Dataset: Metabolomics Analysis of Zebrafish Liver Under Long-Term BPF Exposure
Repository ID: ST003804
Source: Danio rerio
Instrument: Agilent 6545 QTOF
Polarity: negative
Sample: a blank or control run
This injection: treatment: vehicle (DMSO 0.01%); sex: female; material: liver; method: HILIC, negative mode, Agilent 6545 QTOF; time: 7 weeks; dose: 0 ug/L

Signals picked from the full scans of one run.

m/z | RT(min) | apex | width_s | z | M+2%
252.0 | 6.75 | 1.1e3 | 9 | - | -
173.0 | 6.76 | 1.8e3 | 8 | - | -
346.1 | 6.78 | 9.4e3 | 4 | 1 | -
324.1 | 6.78 | 3.3e3 | 6 | 1 | -
424.0 | 6.78 | 9.9e2 | 5 | - | -
341.1 | 6.80 | 3.4e3 | 21 | - | -
179.1 | 6.80 | 2.9e3 | 20 | - | -
688.2 | 6.80 | 1.2e3 | 5 | - | -
257.1 | 6.80 | 8.1e2 | 6 | - | -
161.0 | 6.81 | 7.5e3 | 21 | 1 | -
221.1 | 6.81 | 1.3e3 | 20 | - | -
344.9 | 6.81 | 7.9e2 | 6 | - | -
266.9 | 6.83 | 4.4e3 | 6 | - | -
189.0 | 6.83 | 3.4e3 | 7 | - | -
453.1 | 6.83 | 3.0e3 | 6 | 1 | -
531.1 | 6.83 | 9.2e2 | 6 | - | -
362.9 | 6.83 | 8.3e2 | 5 | - | -
111.0 | 6.86 | 8.3e3 | 8 | - | -
79.0 | 6.86 | 4.4e3 | 8 | - | -
174.1 | 6.86 | 3.5e3 | 5 | - | -
131.1 | 6.86 | 1.7e3 | 8 | - | -
418.1 | 6.86 | 1.7e3 | 6 | - | -
306.1 | 6.88 | 1.3e5 | 8 | 1 | 3
613.2 | 6.88 | 1.1e3 | 8 | 1 | -
488.2 | 6.90 | 3.1e3 | 9 | 1 | -
214.0 | 6.90 | 1.5e3 | 9 | - | -
258.0 | 6.90 | 8.5e2 | 6 | - | -
152.5 | 6.90 | 8.3e2 | 8 | - | -
174.1 | 6.91 | 3.2e3 | 6 | - | -
662.1 | 6.93 | 5.2e3 | 8 | 1 | -
146.0 | 6.95 | 8.7e4 | 9 | 1 | 1
102.1 | 6.95 | 3.3e3 | 9 | - | -
128.0 | 6.95 | 1.6e3 | 10 | - | -
540.1 | 6.95 | 1.5e3 | 9 | - | -
281.0 | 6.98 | 1.1e4 | 8 | 1 | 4
267.1 | 6.98 | 2.8e3 | 11 | - | -
174.0 | 7.00 | 5.9e3 | 7 | 1 | -
268.1 | 7.00 | 3.9e3 | 8 | 1 | -
317.1 | 7.00 | 1.6e3 | 11 | - | -
320.0 | 7.03 | 2.4e3 | 6 | 1 | -
